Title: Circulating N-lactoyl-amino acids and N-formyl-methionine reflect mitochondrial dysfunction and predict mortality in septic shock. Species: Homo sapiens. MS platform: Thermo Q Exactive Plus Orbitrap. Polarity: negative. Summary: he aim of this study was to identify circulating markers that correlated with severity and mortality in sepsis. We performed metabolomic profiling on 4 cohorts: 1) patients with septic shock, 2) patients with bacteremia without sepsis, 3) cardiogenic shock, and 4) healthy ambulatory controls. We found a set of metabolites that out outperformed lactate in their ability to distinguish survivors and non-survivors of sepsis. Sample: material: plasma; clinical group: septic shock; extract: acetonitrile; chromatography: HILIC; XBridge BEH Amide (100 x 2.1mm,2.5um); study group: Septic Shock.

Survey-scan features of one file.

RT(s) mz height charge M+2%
395 352.833 1.5e5 - -
395 283.264 8.3e4 - -
395 494.764 6.4e4 - -
395 552.952 4.5e4 - -
395 186.041 3.8e4 - -
396 260.873 4.9e5 - -
396 114.933 4.7e5 - -
396 176.934 3.6e5 - -
396 175.937 3.4e5 - -
396 380.823 2.2e5 - -
396 91.030 2.1e5 - -
396 342.876 1.9e5 - -
396 402.805 1.4e5 - -
396 276.847 1.2e5 - -
396 142.051 9.1e4 - -
396 500.772 8.3e4 - -
396 484.808 8.2e4 - -
396 374.815 8.0e4 - -
396 418.779 6.7e4 - -
396 522.754 6.1e4 - -
396 240.887 5.7e4 - -
396 331.839 5.6e4 - -
396 358.851 5.0e4 - -
396 396.796 4.8e4 - -
397 195.051 8.4e5 - -
397 135.030 7.5e5 - -
397 85.030 6.5e5 - -
397 94.981 4.6e5 - -
397 165.040 2.9e5 - -
397 282.948 2.8e5 - -
397 172.958 2.8e5 - -
397 135.027 2.7e5 - -
397 166.015 2.3e5 - -
397 147.030 2.3e5 - -
397 117.016 2.1e5 - -
397 240.938 1.7e5 - -
397 322.941 1.4e5 - -
397 306.910 9.8e4 - -
397 200.986 8.6e4 - -
397 298.922 6.3e4 - -
397 364.951 5.5e4 - -
397 132.020 5.2e4 - -
397 355.088 4.7e4 - -
397 256.912 4.4e4 - -
398 190.036 7.6e5 - -
398 373.010 5.9e5 - -
398 209.030 1.4e5 - -
399 405.028 8.8e5 - -
399 88.039 3.7e5 - -
401 73.030 5.7e5 - -
401 347.003 4.3e5 - -
401 935.194 3.2e5 - -
402 86.025 4.5e5 - -
402 114.055 4.0e5 - -
402 123.545 2.3e5 - -
402 201.088 1.9e5 - -
402 145.537 1.8e5 - -
402 130.087 1.4e5 - -
402 100.040 1.3e5 - -
403 159.114 8.8e5 - -
403 203.104 7.1e5 - -
403 643.104 6.6e5 1 -
403 157.098 5.2e5 - -
403 292.101 5.2e5 - -
403 77.298 4.6e5 - -
403 215.067 4.3e5 - -
403 625.114 4.2e5 - -
403 166.510 3.6e5 - -
403 203.067 3.5e5 - -
403 293.811 2.9e5 - -
403 73.023 2.6e5 - -
403 87.032 2.5e5 - -
403 288.394 2.4e5 - -
403 101.048 2.2e5 - -
403 173.093 2.2e5 - -
403 189.088 1.9e5 - -
403 74.025 1.1e5 - -
403 171.077 9.2e4 - -
404 721.068 1.0e6 - -
404 989.105 4.9e5 - -
404 82.259 4.0e5 - -
404 169.977 3.3e5 - -
404 168.006 3.2e5 - -
404 681.050 2.9e5 - -
404 366.986 2.4e5 - -
404 229.083 1.6e5 - -
404 96.009 1.5e5 - -
405 92.035 8.5e5 - -
405 426.998 4.1e5 - -
405 369.060 3.6e5 - -
406 348.105 1.6e5 - -
406 174.937 1.3e5 - -
406 149.009 1.3e5 - -
406 973.141 1.2e5 - -
406 127.001 7.4e4 - -
407 411.033 1.3e5 - -
407 221.067 1.3e5 - -
407 391.057 7.6e4 - -
407 143.108 6.9e4 - -
407 103.004 5.5e4 - -
407 125.024 4.3e4 - -
409 391.009 3.0e5 - -
409 219.015 9.4e4 - -
409 957.175 8.2e4 - -
409 291.038 6.7e4 - -
409 936.197 6.5e4 - -
409 116.983 4.0e4 - -
410 205.035 2.3e5 - -
410 331.079 1.7e5 - -
410 307.079 1.5e5 - -
410 126.017 8.6e4 - -
410 143.021 7.3e4 - -
410 235.046 6.7e4 - -
410 141.023 5.2e4 - -
410 171.139 4.5e4 - -
410 266.089 3.8e4 - -
411 305.063 2.2e5 - -
411 86.025 1.3e5 - -
411 607.133 7.5e4 - -
411 122.022 6.1e4 - -
411 227.087 5.9e4 - -
412 101.061 1.0e6 - -
412 636.085 1.9e5 1 -
412 272.072 1.3e5 - -
412 74.025 9.6e4 - -
412 280.043 8.5e4 - -
412 191.009 7.4e4 - -
412 174.013 4.7e4 - -
412 919.227 4.6e4 - -
412 281.249 4.3e4 - -
412 242.985 4.2e4 - -
412 177.129 3.8e4 - -
412 682.057 3.5e4 - -
412 87.032 3.5e4 - -
413 449.153 8.3e5 1 -
413 665.085 1.4e5 1 -
413 150.056 7.1e4 - -
413 224.073 6.7e4 - -
413 703.036 6.6e4 - -
413 401.069 4.6e4 - -
413 157.994 4.2e4 - -
414 627.138 1.8e5 1 -
414 91.051 1.7e5 - -
414 687.068 8.4e4 - -
414 261.073 6.0e4 - -
414 143.035 4.5e4 - -
416 392.132 1.6e5 - -
416 143.916 1.3e5 - -
416 131.035 1.1e5 - -
416 134.018 6.7e4 - -
417 433.015 2.5e5 1 -
417 196.976 2.0e5 - -
417 709.051 7.7e4 - -
417 649.121 7.5e4 - -
417 293.135 6.2e4 - -
417 191.108 5.1e4 - -
417 293.998 4.2e4 - -
417 674.034 4.1e4 - -
417 250.987 3.8e4 - -
418 335.048 5.3e5 1 -
418 147.030 2.8e5 - -
418 91.030 2.4e5 - -
418 191.029 1.5e5 - -
418 191.027 1.2e5 - -
418 223.082 6.7e4 - -
418 191.039 4.5e4 - -
418 137.996 3.9e4 - -
419 119.035 6.9e5 - -
419 96.970 3.1e5 - -
419 344.013 9.5e4 - -
419 725.019 5.2e4 - -
420 111.009 1.0e6 1 -
420 94.981 3.4e5 - -
420 357.029 2.8e5 - -
420 209.030 1.4e5 - -
420 122.025 1.1e5 - -
420 658.068 7.3e4 - -
420 671.102 4.7e4 - -
422 190.036 4.2e5 - -
422 351.022 1.4e5 - -
422 158.989 6.3e4 - -
422 240.007 4.1e4 - -
423 373.003 1.3e5 - -
423 248.023 1.0e5 - -
423 236.024 5.5e4 - -
423 515.018 4.8e4 - -
423 126.905 4.0e4 - -
423 731.033 3.9e4 - -
423 313.172 3.6e4 - -
424 294.994 1.6e5 - -
424 115.004 1.0e5 - -
424 448.990 8.9e4 - -
424 307.152 7.3e4 - -
424 165.019 6.1e4 - -
424 473.008 3.7e4 - -
424 86.001 3.5e4 - -
425 100.986 1.8e5 - -
425 166.015 1.3e5 - -
425 203.068 8.9e4 - -
425 118.942 8.3e4 - -
